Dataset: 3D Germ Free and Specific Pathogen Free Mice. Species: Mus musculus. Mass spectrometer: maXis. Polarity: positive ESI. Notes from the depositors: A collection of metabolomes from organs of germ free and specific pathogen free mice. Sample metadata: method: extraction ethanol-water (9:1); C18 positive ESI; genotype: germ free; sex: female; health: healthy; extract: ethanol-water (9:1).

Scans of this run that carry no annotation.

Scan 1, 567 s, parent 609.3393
mz,intensity
609.339,100
607.320,9
607.369,4
219.218,4
177.128,4
282.342,3
364.207,3
79.010,3
242.091,3
458.241,3
99.046,3
123.053,3
179.951,3
366.221,3
178.060,3
256.986,3
285.289,3
326.311,3
327.191,3
378.344,3
439.288,3
355.212,3
593.498,3
95.090,3
342.806,3
240.141,3
269.283,3
387.133,3
121.105,3
197.159,3
405.321,3
439.342,3
166.122,3
331.256,3
263.160,2
277.179,2

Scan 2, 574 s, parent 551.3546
mz,intensity
551.352,100
185.084,67
491.336,34
549.341,26
379.200,23
167.073,22
492.330,22
139.078,17
380.206,15
184.892,14
325.083,14
367.123,14
418.293,13
437.206,13
215.021,13
530.279,13
140.084,12
87.051,12
439.296,12
125.029,12
342.165,12
121.091,12
181.107,12
446.407,11
216.136,11
209.085,11
341.306,11
491.216,11
289.166,11
137.066,11
242.289,11
250.165,11
297.089,11
134.135,10
227.085,10
305.166,10

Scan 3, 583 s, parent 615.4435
mz,intensity
615.445,100
612.358,23
613.332,20
613.373,15
266.051,15
398.153,13
233.151,13
613.440,13
165.027,13
319.215,13
443.264,13
189.019,12
227.192,12
248.207,12
286.839,12
316.091,12
170.148,12
261.145,12
397.388,12
230.137,11
248.996,11
281.141,11
291.161,11
465.387,11
254.221,11
317.162,11
438.264,11
302.147,11
365.130,11
177.128,11
379.245,11
97.068,10
461.331,10
539.747,10
613.855,10
259.084,10

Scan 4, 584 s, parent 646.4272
mz,intensity
646.426,100
586.409,24
534.305,24
234.147,16
644.423,15
474.276,11
138.066,11
250.080,11
472.274,11
163.906,10
262.142,10
309.125,10
426.103,10
591.205,10
226.117,9
280.154,9
293.040,9
274.109,9
414.311,9
235.152,8
321.200,8
101.064,8
353.196,8
587.416,8
298.168,8
505.382,8
328.217,8
478.263,8
533.209,8
264.267,8
311.268,8
428.297,8
601.350,8
254.240,8
278.128,8
333.227,8

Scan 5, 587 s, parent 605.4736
mz,intensity
605.470,100
263.164,41
207.102,29
307.225,26
603.389,17
177.127,15
603.319,15
321.239,15
603.507,14
264.165,13
267.118,13
163.078,12
178.142,11
509.298,11
255.122,11
353.162,10
546.458,10
239.100,10
265.153,9
219.144,9
282.313,9
589.375,9
223.138,9
375.280,9
373.165,9
117.107,8
327.159,8
140.065,8
319.258,8
558.189,8
121.069,8
392.281,8
489.460,8
535.382,8
240.063,8
369.316,8

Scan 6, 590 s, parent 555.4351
mz,intensity
254.138,100
236.131,80
218.116,38
190.124,35
255.144,32
446.254,32
208.135,30
181.122,27
162.130,22
88.110,20
498.360,19
180.152,19
331.148,19
384.189,19
143.986,17
157.109,17
334.120,16
387.234,16
151.040,16
375.199,16
207.249,15
360.152,15
132.854,15
129.071,15
149.135,14
272.178,14
303.162,14
145.068,14
345.158,14
347.159,14
85.034,13
108.910,13
219.122,13
250.879,13
401.233,13
464.521,13

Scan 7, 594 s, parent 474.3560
mz,intensity
474.356,100
362.228,53
472.343,18
471.378,16
363.234,16
240.119,13
431.338,13
255.132,12
163.151,11
100.103,11
119.092,11
429.372,11
299.200,11
128.084,11
271.159,11
417.237,11
431.370,10
183.071,10
172.117,10
93.077,10
232.094,10
417.294,10
413.271,9
471.314,9
291.117,9
301.153,9
324.307,9
430.362,9
472.250,9
427.396,9
135.003,9
141.093,8
186.131,8
187.098,8
215.071,8
261.145,8

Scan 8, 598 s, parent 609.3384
mz,intensity
609.339,100
413.266,11
607.459,7
606.428,6
282.309,6
220.140,6
575.325,6
178.134,6
270.930,6
319.269,5
358.227,5
459.825,5
398.090,5
209.087,5
276.022,5
223.138,5
269.306,5
345.210,5
577.348,5
218.098,5
484.443,5
265.218,5
275.239,4
492.306,4
351.174,4
384.217,4
177.128,4
335.237,4
221.118,4
223.067,4
248.997,4
282.065,4
301.141,4
296.908,4
166.099,4
222.157,4

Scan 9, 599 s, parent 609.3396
mz,intensity
609.340,100
607.441,6
607.326,5
221.088,5
221.119,5
233.995,4
285.010,4
306.081,4
264.251,4
307.272,4
311.148,4
477.233,4
607.477,4
216.142,4
161.148,4
373.196,4
158.973,4
414.272,4
207.134,4
282.255,4
419.001,4
548.096,4
604.674,4
270.995,3
452.311,3
494.240,3
583.310,3
483.203,3
606.675,3
319.166,3
548.399,3
123.121,3
177.091,3
235.149,3
245.135,3
356.397,3

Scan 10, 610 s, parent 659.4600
mz,intensity
659.461,100
417.280,21
267.161,18
657.281,18
193.014,17
138.078,16
279.158,15
90.978,14
184.891,14
292.247,14
239.990,14
649.558,14
54.904,14
113.102,14
493.383,14
599.441,14
89.060,13
205.168,13
232.138,13
309.111,13
488.248,13
577.465,13
380.966,13
600.432,13
334.134,13
183.911,12
353.202,12
491.384,12
308.227,12
476.330,12
657.540,12
336.224,12
216.920,11
223.141,11
431.354,11
597.564,11

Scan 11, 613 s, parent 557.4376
mz,intensity
557.438,100
221.005,16
125.072,13
110.914,9
554.308,9
480.940,8
331.155,8
53.070,8
221.156,8
90.980,8
97.107,7
131.084,7
364.177,7
500.762,7
289.123,7
324.193,7
133.102,7
87.048,7
390.352,7
255.230,7
127.116,6
321.161,6
367.161,6
188.143,6
201.083,6
311.187,6
386.152,6
128.952,6
211.104,6
211.130,6
495.411,6
177.160,6
381.195,6
392.218,6
453.416,6
515.228,6

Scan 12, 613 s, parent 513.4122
mz,intensity
513.413,100
511.598,10
196.069,6
372.141,6
242.844,6
198.089,5
389.338,5
209.036,5
215.132,5
283.251,5
281.101,5
392.328,5
499.370,5
480.151,5
117.103,5
140.862,5
315.190,5
145.104,5
511.350,5
474.449,5
266.106,5
433.206,5
466.456,5
511.563,5
165.111,4
299.200,4
343.207,4
511.885,4
451.995,4
173.048,4
243.054,4
369.213,4
393.357,4
425.984,4
133.104,4
359.055,4

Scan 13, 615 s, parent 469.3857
mz,intensity
469.386,100
211.104,7
252.914,6
163.001,6
306.327,6
126.128,6
265.189,6
339.190,5
133.106,5
214.008,5
246.069,5
466.383,5
95.090,5
128.080,5
137.059,5
113.060,5
171.114,5
212.148,5
467.534,5
195.099,5
440.335,5
190.089,5
137.140,5
466.280,5
467.282,5
282.142,5
135.007,5
179.008,4
202.088,4
317.290,4
365.384,4
368.133,4
283.174,4
188.154,4
251.172,4
337.180,4

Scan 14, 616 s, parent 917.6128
mz,intensity
471.237,100
527.300,94
415.176,62
637.300,59
731.418,56
528.302,42
581.240,42
563.225,38
619.292,37
472.239,32
416.177,32
582.236,32
693.361,26
620.304,25
638.304,23
583.359,20
732.417,20
694.360,19
639.426,18
675.352,18
620.273,17
676.368,17
749.427,17
525.029,15
216.095,15
733.452,14
205.117,14
584.367,14
227.980,14
525.074,14
750.420,14
843.542,13
176.066,13
529.305,12
209.968,12
272.962,12

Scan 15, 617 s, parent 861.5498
mz,intensity
415.174,100
527.298,64
471.236,60
581.239,32
416.175,25
563.220,24
693.367,23
675.351,23
528.303,23
472.242,19
619.286,17
637.301,16
731.417,16
861.544,13
582.247,12
620.288,12
583.228,12
676.363,11
694.344,9
635.465,9
426.189,9
206.131,8
415.231,8
190.901,8
334.757,8
639.369,8
247.056,8
310.808,8
443.155,8
591.601,8
731.516,8
732.414,8
455.203,7
619.145,7
474.237,7
527.363,7

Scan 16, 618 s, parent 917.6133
mz,intensity
415.170,100
582.236,72
527.301,62
528.293,52
637.289,52
416.176,51
694.374,36
269.137,35
471.238,34
732.418,30
619.284,29
843.536,29
749.474,28
581.234,28
637.391,27
125.061,25
625.284,24
323.207,23
431.202,22
563.225,22
473.225,22
693.379,22
582.288,22
675.354,22
383.006,21
567.314,21
472.234,19
620.312,19
749.438,19
359.191,18
736.114,18
401.432,18
845.524,18
592.913,18
639.440,18
527.391,17

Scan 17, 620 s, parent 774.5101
mz,intensity
774.502,100
771.513,22
772.508,20
717.465,14
771.427,14
189.019,14
208.122,13
233.143,13
285.897,12
349.232,12
403.099,12
181.113,12
432.114,12
467.310,12
124.096,11
571.410,11
717.423,11
389.181,11
426.386,11
715.490,11
123.059,10
130.101,10
232.892,10
259.097,10
277.927,10
282.165,10
352.165,10
689.523,10
283.124,10
481.162,10
605.353,10
662.387,10
299.121,10
659.147,10
437.307,10
521.400,10

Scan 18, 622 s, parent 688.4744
mz,intensity
688.471,100
686.448,31
685.436,24
686.525,20
325.164,17
576.357,17
628.443,16
546.376,16
133.099,13
391.183,13
190.912,13
417.213,12
234.153,12
629.433,12
685.524,12
205.095,12
436.979,12
234.190,12
385.312,12
510.357,12
517.382,12
581.300,12
333.282,11
117.094,11
248.248,11
248.931,11
308.156,11
501.567,11
592.540,11
610.485,11
630.487,11
137.133,10
151.150,10
343.218,10
173.020,10
271.110,10

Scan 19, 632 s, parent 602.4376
mz,intensity
602.437,100
600.422,25
263.164,21
490.311,19
177.127,14
491.310,11
378.187,10
225.076,8
261.187,8
488.294,8
290.056,7
379.187,7
546.382,7
377.185,7
510.923,7
171.119,7
447.929,6
489.301,6
459.399,6
95.090,6
434.274,6
438.351,6
166.106,6
422.446,6
184.073,6
202.003,6
559.345,6
96.085,6
97.072,6
207.095,6
277.129,6
177.099,6
305.108,5
401.309,5
164.084,5
305.143,5

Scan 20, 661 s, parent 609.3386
mz,intensity
609.339,100
282.319,9
232.811,5
522.576,5
179.106,4
137.063,4
383.231,4
489.685,4
565.388,4
425.093,4
520.588,4
265.169,4
191.077,4
336.122,4
368.224,4
310.316,4
464.532,4
607.478,4
149.111,3
235.133,3
298.354,3
349.135,3
544.143,3
303.146,3
99.920,3
296.327,3
313.164,3
607.394,3
338.224,3
377.189,3
291.116,3
314.248,3
313.301,3
347.199,3
445.404,3
151.069,3

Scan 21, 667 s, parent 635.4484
mz,intensity
635.447,100
633.435,39
523.322,21
521.312,18
115.085,16
465.242,15
451.927,15
239.061,14
615.387,14
246.116,14
372.183,14
157.119,14
405.357,14
525.375,14
591.360,13
151.084,13
506.570,13
632.532,13
247.093,12
190.998,12
361.251,12
221.156,12
325.156,12
347.274,11
526.328,11
633.607,11
256.919,11
296.904,11
351.178,11
365.145,11
418.383,11
588.492,11
357.096,11
522.218,11
553.302,11
115.100,10

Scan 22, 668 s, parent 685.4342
mz,intensity
685.438,100
221.118,32
184.883,23
50.909,22
220.117,21
343.775,19
157.124,18
599.290,18
270.783,18
99.082,18
357.178,18
133.095,17
353.155,17
399.245,17
238.112,16
483.201,16
393.278,16
549.452,16
473.165,16
93.076,15
108.057,15
222.005,15
297.158,15
551.588,15
251.273,14
331.047,14
341.156,14
485.354,14
321.215,14
337.209,14
616.419,14
547.222,14
65.059,13
251.115,13
352.800,13
562.401,13

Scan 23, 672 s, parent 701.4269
mz,intensity
701.429,100
699.552,26
273.196,24
431.173,21
255.126,18
260.135,18
471.428,18
174.031,18
239.125,18
366.020,17
123.145,17
337.111,17
124.087,16
382.854,16
525.280,16
380.916,16
567.301,15
626.373,15
137.066,15
225.114,15
600.512,15
209.079,14
389.268,14
642.329,14
318.130,14
699.386,14
161.012,14
223.070,14
272.155,14
393.227,14
495.191,14
661.427,14
148.985,13
436.901,13
463.293,13
59.921,13

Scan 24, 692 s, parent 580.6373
mz,intensity
282.317,100
254.286,56
492.547,35
238.235,21
580.637,21
167.179,19
296.325,17
211.096,16
87.048,16
524.597,16
510.559,16
511.552,16
443.323,16
116.053,15
133.095,15
281.251,15
283.315,15
448.941,15
107.090,15
177.128,15
176.827,15
391.302,15
150.094,14
209.197,14
445.158,14
347.378,14
535.406,14
313.168,13
374.238,13
385.215,13
578.343,13
163.101,13
164.086,13
265.102,13
537.621,13
303.157,13

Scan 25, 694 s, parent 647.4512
mz,intensity
647.446,100
211.063,35
645.511,22
221.136,18
213.073,18
149.099,17
287.095,15
536.359,15
255.116,14
140.075,14
534.211,14
535.333,14
484.247,13
214.098,13
130.160,12
138.073,12
390.225,12
429.195,12
353.294,12
284.173,12
345.753,12
417.270,11
479.155,11
599.515,11
633.613,11
311.110,11
345.203,11
347.285,11
460.380,11
588.421,11
588.464,11
153.065,10
273.183,10
299.108,10
371.030,10
475.772,10

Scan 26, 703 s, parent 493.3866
mz,intensity
493.388,100
381.263,87
491.298,26
269.138,23
229.201,18
124.095,16
245.127,16
219.063,15
365.158,15
382.262,15
375.162,15
447.246,15
432.389,14
295.308,14
335.202,14
135.031,14
439.852,14
184.892,14
382.342,14
309.315,13
200.988,13
350.256,13
155.031,13
228.194,13
361.441,13
232.117,13
258.052,13
185.893,12
270.136,12
247.235,12
349.051,12
162.933,12
221.245,12
307.116,12
359.184,12
473.192,12

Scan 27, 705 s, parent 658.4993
mz,intensity
658.501,100
656.488,56
546.374,40
225.080,34
226.094,30
545.373,29
544.363,27
601.458,24
132.108,24
99.107,21
549.373,18
573.078,18
124.089,18
95.073,17
80.957,16
502.356,16
227.091,16
373.197,16
655.584,16
78.050,15
199.062,15
219.074,15
638.451,15
409.217,15
506.651,15
526.406,15
267.132,15
598.289,14
221.041,14
242.107,14
303.119,14
333.163,14
344.232,14
375.215,14
385.317,14
572.012,14

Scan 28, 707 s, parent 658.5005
mz,intensity
658.501,100
546.374,23
544.373,10
221.086,10
291.199,10
89.068,9
322.128,9
235.012,9
247.208,9
239.990,8
310.137,8
546.419,8
602.576,8
276.151,8
601.450,8
430.299,8
177.075,7
207.098,7
237.071,7
269.108,7
247.031,7
331.192,7
335.256,7
221.006,7
591.482,7
523.119,7
163.087,7
225.080,7
632.613,7
133.090,7
500.371,7
336.936,6
610.492,6
655.586,6
371.249,6
612.314,6

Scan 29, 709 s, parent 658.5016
mz,intensity
658.499,100
434.255,15
546.365,12
548.377,8
547.378,8
163.006,8
211.102,8
266.084,8
352.151,7
626.852,7
184.902,7
123.042,6
235.098,6
454.357,6
137.062,6
218.919,6
245.104,6
255.065,6
265.112,6
385.180,6
177.118,6
379.695,6
447.262,6
391.060,6
397.215,6
432.232,6
151.104,6
125.097,6
455.149,6
546.526,6
612.551,6
191.034,6
529.375,6
653.908,6
390.889,5
656.620,5

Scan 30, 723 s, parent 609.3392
mz,intensity
609.339,100
282.319,10
520.583,5
569.936,5
315.208,5
344.228,5
607.324,4
93.890,4
125.079,4
182.088,4
205.003,4
200.976,4
486.326,4
133.097,4
271.316,4
347.026,4
366.411,4
135.006,4
285.007,4
526.278,4
184.905,3
415.266,3
521.592,3
327.893,3
607.423,3
523.596,3
544.478,3
606.641,3
157.082,3
157.833,3
192.027,3
233.057,3
283.317,3
283.337,3
311.334,3
316.264,3

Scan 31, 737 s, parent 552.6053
mz,intensity
550.629,100
254.289,29
282.314,29
552.607,22
464.532,20
394.414,17
268.289,16
147.017,15
520.629,15
253.221,14
283.317,13
298.344,13
111.124,13
349.136,13
478.750,13
183.066,12
361.357,12
439.247,12
474.475,12
193.097,12
521.596,12
142.903,11
183.103,11
186.101,11
535.534,11
307.147,11
123.044,11
163.006,11
255.287,11
394.161,11
525.266,11
125.132,11
232.996,10
312.292,10
385.031,10
418.135,10

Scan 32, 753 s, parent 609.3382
mz,intensity
609.339,100
282.318,14
607.315,6
607.523,5
474.739,4
221.150,4
225.179,4
269.327,4
607.227,4
109.104,3
481.249,3
411.164,3
143.126,3
158.973,3
421.453,3
602.339,3
535.078,3
607.368,3
266.897,3
471.129,3
534.540,3
270.324,3
405.380,3
473.168,3
133.108,3
545.307,3
137.131,3
164.940,3
178.092,3
471.310,3
607.418,3
200.956,3
251.102,3
282.071,3
370.363,3
372.293,3

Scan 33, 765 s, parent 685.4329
mz,intensity
685.436,100
496.310,24
124.094,20
321.079,20
402.664,20
140.068,19
175.007,19
355.059,18
341.009,17
441.684,17
195.071,17
641.574,17
527.360,17
653.511,17
485.244,16
271.120,16
550.338,16
400.291,16
302.258,16
343.222,16
361.244,16
367.222,16
175.110,15
226.951,15
407.233,15
174.010,15
357.227,15
549.224,15
553.331,15
278.096,14
290.907,14
596.554,14
216.970,14
263.151,14
114.145,14
193.058,14

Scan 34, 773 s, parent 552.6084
mz,intensity
550.628,100
282.319,49
254.290,45
268.304,21
464.515,18
414.279,15
205.094,15
261.069,15
345.118,15
177.984,15
212.250,15
414.077,15
486.511,15
227.255,14
279.009,14
123.126,14
135.010,14
303.143,13
359.154,13
310.322,13
226.252,13
250.942,13
286.314,13
387.235,13
483.528,13
209.056,13
275.128,13
416.264,13
191.072,12
231.104,12
347.256,12
177.012,12
401.047,11
100.117,11
137.059,11
167.071,11

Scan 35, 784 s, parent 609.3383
mz,intensity
609.340,100
282.315,11
283.317,8
270.985,7
282.343,7
607.520,5
504.800,5
464.517,5
203.081,4
300.074,4
471.346,4
606.704,4
125.139,4
347.292,4
151.098,4
161.095,4
401.381,4
482.554,4
521.572,4
226.946,4
463.306,4
287.145,4
307.133,4
299.138,4
147.043,4
154.059,4
177.093,3
216.013,3
409.111,3
249.028,3
97.068,3
551.214,3
267.008,3
292.968,3
470.422,3
493.541,3

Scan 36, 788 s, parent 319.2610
mz,intensity
213.117,100
209.191,70
275.162,63
174.149,61
316.169,57
293.207,55
162.129,54
278.137,53
221.093,52
124.089,51
243.110,51
119.096,50
135.095,50
219.095,49
237.959,46
170.963,45
232.126,44
237.116,44
278.020,44
109.115,44
161.138,44
144.093,43
107.076,41
177.125,40
190.092,40
251.128,40
240.122,39
189.110,38
273.189,38
130.162,37
153.128,36
177.099,36
236.112,33
291.134,33
184.886,32
111.097,31

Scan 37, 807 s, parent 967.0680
mz,intensity
922.010,100
923.012,29
248.896,12
461.032,10
746.717,10
924.025,10
840.053,10
922.135,9
827.225,9
172.962,9
630.698,9
480.678,8
120.083,8
929.623,8
265.124,8
736.611,7
734.718,7
738.754,7
808.517,7
567.835,7
865.758,7
254.072,7
541.133,7
829.697,7
862.591,7
879.598,7
927.098,7
927.509,7
922.453,6
622.711,6
491.737,6
528.770,6
553.938,6
679.414,6
808.743,6
921.562,6

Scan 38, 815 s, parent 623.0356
mz,intensity
102.073,100
623.029,94
354.377,55
535.879,48
465.164,45
484.377,45
481.084,40
327.824,38
278.942,37
416.932,37
147.060,36
400.966,35
223.061,35
225.084,35
517.002,35
133.092,34
142.169,34
243.190,34
497.723,34
537.555,34
232.926,33
538.413,33
218.980,32
347.010,32
461.002,31
470.978,31
444.214,31
509.715,31
386.058,30
452.129,30
558.030,30
244.957,30
608.801,30
134.023,29
231.058,29
462.023,29

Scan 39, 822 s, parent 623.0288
mz,intensity
623.020,100
482.449,59
456.060,55
436.808,53
484.910,42
218.010,40
502.159,40
445.824,39
378.866,38
513.253,37
360.272,36
540.003,36
580.030,36
349.945,35
517.450,35
483.655,34
541.179,34
494.522,33
540.749,32
497.962,31
511.898,31
344.205,31
407.300,29
528.482,28
209.096,28
441.156,28
500.232,28
557.189,28
356.040,27
620.703,26
496.721,26
568.749,26
582.153,26
403.797,25
491.287,25
432.974,23

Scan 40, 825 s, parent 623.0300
mz,intensity
623.027,100
476.968,63
485.817,58
525.393,55
475.989,54
532.695,54
491.684,52
294.842,50
131.007,48
538.602,47
463.010,44
424.475,44
450.343,44
477.072,44
558.861,44
289.941,43
620.421,42
542.012,42
452.455,41
293.942,41
349.962,41
477.989,41
567.882,41
312.942,40
315.914,40
439.246,39
486.378,39
544.899,39
351.837,37
224.027,37
497.989,37
407.866,36
413.970,36
478.776,36
458.836,35
601.320,35

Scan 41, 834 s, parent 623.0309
mz,intensity
623.032,100
477.991,30
540.002,23
291.965,23
504.237,22
332.226,21
448.767,21
390.126,20
167.997,19
377.347,19
432.031,19
420.332,18
464.950,18
520.030,18
228.978,18
341.227,18
351.975,18
353.962,18
450.862,18
433.367,17
291.931,17
403.801,17
500.770,17
593.222,17
201.015,17
295.330,17
544.115,17
560.785,17
252.074,16
385.835,16
466.777,16
179.948,16
286.939,16
391.765,16
419.009,16
546.770,16

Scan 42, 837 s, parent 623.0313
mz,intensity
623.029,100
389.859,81
469.216,73
461.877,71
471.281,71
540.005,71
454.792,70
478.710,66
423.730,64
558.023,64
318.935,62
412.831,62
309.975,60
387.911,59
131.012,57
198.991,55
475.994,55
523.772,54
415.972,53
230.928,52
400.938,52
451.863,52
477.984,52
230.182,51
377.799,51
416.928,51
226.003,50
413.962,49
571.683,49
333.942,48
478.980,48
370.926,47
404.824,47
267.206,46
358.821,46
393.968,46
